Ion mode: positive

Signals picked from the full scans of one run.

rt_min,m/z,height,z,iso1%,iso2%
0.04,155.003,7.1e0,-,-,-
0.09,115.940,3.0e0,-,-,-
0.10,130.972,4.1e1,-,-,-
0.12,140.962,6.1e0,-,-,-
0.12,102.022,5.1e0,-,-,-
0.14,163.944,7.1e0,-,-,-
0.15,145.933,1.8e1,-,-,-
0.15,101.969,4.1e0,-,-,-
0.18,258.901,5.1e0,-,-,-
0.19,186.965,2.4e1,-,-,-
0.19,114.971,7.1e0,-,-,-
0.21,139.966,1.1e1,-,-,-
0.22,117.939,1.7e1,-,-,-
0.23,102.088,5.2e0,-,-,-
0.25,128.957,2.9e1,-,-,-
0.26,111.984,7.1e0,-,-,-
0.27,186.965,2.8e1,-,-,-
0.28,241.888,8.1e0,-,-,-
0.29,102.024,5.1e0,-,-,-
0.30,140.962,4.1e0,-,-,-
0.32,143.963,2.1e1,-,-,-
0.32,145.931,1.7e1,-,-,-
0.33,113.969,3.9e1,-,-,-
0.33,140.000,3.1e0,-,-,-
0.36,139.969,1.0e1,-,-,-
0.36,130.006,4.1e0,-,-,-
0.37,102.097,6.1e0,-,-,-
0.38,159.968,7.4e0,-,-,-
0.39,158.002,8.1e0,-,-,-
0.39,112.960,6.9e0,-,-,-
0.39,101.969,5.1e0,-,-,-
0.39,263.872,3.0e0,-,-,-
0.40,105.937,3.0e0,-,-,-
0.43,107.953,8.7e0,-,-,-
0.44,114.977,1.1e1,-,-,-
0.47,118.949,6.1e0,-,-,-
0.47,171.984,3.0e0,-,-,-
0.49,143.962,1.9e1,-,-,-
0.50,130.970,3.5e1,-,-,-
0.50,151.954,3.0e0,-,-,-
0.51,103.955,3.0e0,-,-,-
0.53,128.953,3.3e1,-,-,-
0.53,276.900,3.0e0,-,-,-
0.55,182.990,6.8e0,-,-,-
0.56,128.958,3.2e1,-,-,-
0.56,171.149,4.1e0,-,-,-
0.57,145.932,1.6e1,-,-,-
0.58,158.006,1.6e1,-,-,-
0.59,186.963,2.2e1,-,-,-
0.61,112.959,9.9e0,-,-,-
0.61,453.812,3.0e0,-,-,-
0.61,131.976,3.0e0,-,-,-
0.62,101.966,5.1e0,-,-,-
0.62,119.051,3.0e0,-,-,-
0.63,143.965,1.5e1,-,-,-
0.63,154.970,4.1e0,-,-,-
0.65,102.092,5.9e0,-,-,-
0.68,129.142,1.2e1,-,-,-
0.70,116.989,2.3e1,-,-,-
0.71,130.022,3.4e1,-,-,-
0.71,610.907,3.3e1,-,-,-
0.71,153.037,2.9e1,-,-,-
0.71,115.993,2.6e1,-,-,-
0.71,783.819,2.1e1,-,-,-
0.71,151.954,1.5e1,-,-,-
0.72,483.858,3.8e1,-,-,-
0.72,525.919,3.4e1,-,-,-
0.72,110.267,3.3e1,-,-,-
0.72,442.885,3.0e1,-,-,-
0.72,298.944,2.6e1,-,-,-
0.72,233.930,2.1e1,-,-,-
0.72,367.882,1.6e1,-,-,-
0.72,871.828,1.4e1,-,-,-
0.73,482.866,2.5e1,-,-,-
0.73,387.912,2.4e1,-,-,-
0.73,681.846,2.3e1,-,-,-
0.74,170.074,1.5e1,-,-,-
0.86,118.089,2.2e1,-,-,-
0.86,300.070,1.6e1,-,-,-
0.89,513.132,2.6e1,-,-,-
0.93,1043.393,1.8e1,-,-,-
0.94,112.054,3.9e1,-,-,-
0.94,219.101,3.8e1,-,-,-
0.94,175.114,3.0e1,-,-,-
0.94,382.480,2.2e1,-,-,-
0.95,558.096,4.0e1,-,-,-
0.95,305.148,2.2e1,-,-,-
0.96,120.071,2.2e1,-,-,-
0.96,106.052,2.0e1,-,-,-
0.96,461.207,3.5e1,-,-,-
0.96,1544.387,2.7e1,-,-,-
0.96,874.101,2.2e1,-,-,-
0.96,184.078,1.8e1,-,-,-
0.97,837.154,3.6e1,-,-,-
0.97,805.183,2.2e1,-,-,-
0.97,897.088,1.9e1,-,-,-
0.98,861.119,2.5e1,-,-,-
0.98,860.130,2.4e1,-,-,-
0.98,210.944,2.2e1,-,-,-
0.99,494.037,1.5e1,-,-,-
0.99,381.800,1.3e1,-,-,-
0.99,324.014,1.1e1,-,-,-
1.00,174.892,2.1e1,-,-,-
1.00,1202.240,1.7e1,-,-,-
1.01,531.072,2.6e1,-,-,-
1.03,276.003,3.3e1,-,-,-
1.04,130.974,6.1e0,-,-,-
1.05,495.027,2.6e1,-,-,-
1.05,210.947,1.8e1,-,-,-
1.06,113.966,1.0e1,-,-,-
1.07,129.022,1.4e1,-,-,-
1.09,205.958,2.0e1,-,-,-
1.09,138.061,1.2e1,-,-,-
1.09,489.200,7.5e0,-,-,-
1.10,101.023,1.0e1,-,-,-
1.10,532.976,5.4e0,-,-,-
1.11,147.082,2.9e1,-,-,-
1.11,104.072,1.0e1,-,-,-
1.11,333.970,9.1e0,-,-,-
1.11,175.121,6.1e0,-,-,-
1.12,321.971,2.8e1,-,-,-
1.12,133.061,1.5e1,-,-,-
1.12,143.039,2.3e1,-,-,-
1.12,102.055,1.3e1,-,-,-
1.12,397.052,1.3e1,-,-,-
1.13,243.996,2.1e1,-,-,-
1.13,127.039,1.4e1,-,-,-
1.13,116.073,1.1e1,-,-,-
1.14,159.949,7.7e0,-,-,-
1.15,113.026,2.2e1,-,-,-
1.15,543.139,2.1e1,-,-,-
1.15,305.015,4.1e0,-,-,-
1.16,125.022,1.3e1,-,-,-
1.17,123.015,5.1e0,-,-,-
1.18,189.042,1.7e1,-,-,-
1.18,219.103,6.1e0,-,-,-
1.18,203.006,3.0e0,-,-,-
1.18,325.055,3.4e1,-,-,-
1.19,141.016,1.4e1,-,-,-
1.19,184.076,6.1e0,-,-,-
1.19,464.024,5.6e0,-,-,-
1.20,147.083,2.9e1,-,-,-
1.22,603.087,6.1e0,-,-,-
1.23,281.056,6.1e0,-,-,-
1.23,129.018,5.8e0,-,-,-
1.23,130.972,1.6e1,-,-,-
1.24,114.973,9.1e0,-,-,-
1.24,127.036,8.1e0,-,-,-
1.25,247.053,1.5e1,-,-,-
1.25,233.983,5.1e0,-,-,-
1.26,115.965,4.1e0,-,-,-
1.27,277.115,3.9e1,-,-,-
1.27,141.962,2.8e1,-,-,-
1.28,128.956,1.7e1,-,-,-
1.29,152.058,3.3e1,-,-,-
1.29,276.001,1.9e1,-,-,-
1.31,101.026,2.2e1,-,-,-
1.31,115.044,1.8e1,-,-,-
1.32,136.064,3.7e1,-,-,-
1.32,189.042,1.5e1,-,-,-
1.32,113.029,1.3e1,-,-,-
1.32,273.989,9.1e0,-,-,-
1.32,281.045,6.1e0,-,-,-
1.34,148.063,2.6e1,-,-,-
1.34,124.045,1.8e1,-,-,-
1.35,175.111,7.1e0,-,-,-
1.35,310.003,4.1e0,-,-,-
1.36,141.963,3.1e1,-,-,-
1.36,147.080,1.8e1,-,-,-
1.36,113.964,1.3e1,-,-,-
1.37,102.058,6.1e0,-,-,-
1.38,161.049,4.1e0,-,-,-
1.39,145.020,7.1e0,-,-,-
1.40,115.040,1.5e1,-,-,-
1.40,269.982,1.4e1,-,-,-
1.40,151.061,1.0e1,-,-,-
1.41,435.969,2.0e1,-,-,-
1.41,113.972,1.3e1,-,-,-
1.42,201.961,1.2e1,-,-,-
1.42,426.009,6.1e0,-,-,-
1.42,166.053,5.7e0,-,-,-
1.42,357.948,5.1e0,-,-,-
1.43,104.056,3.2e1,-,-,-
1.43,145.013,7.1e0,-,-,-
1.44,263.016,1.8e1,-,-,-
1.44,465.974,1.1e1,-,-,-
1.44,127.048,8.1e0,-,-,-
1.45,306.971,3.2e0,-,-,-
1.47,349.090,5.1e0,-,-,-
1.48,261.060,1.4e1,-,-,-
1.48,102.054,6.1e0,-,-,-
1.48,281.991,4.1e0,-,-,-
1.50,431.034,1.0e1,-,-,-
1.50,116.073,7.1e0,-,-,-
1.50,487.043,6.1e0,-,-,-
1.51,244.005,2.0e1,-,-,-
1.51,130.053,1.8e1,-,-,-
1.51,123.012,1.7e1,-,-,-
1.51,436.988,1.7e1,-,-,-
1.51,264.957,5.1e0,-,-,-
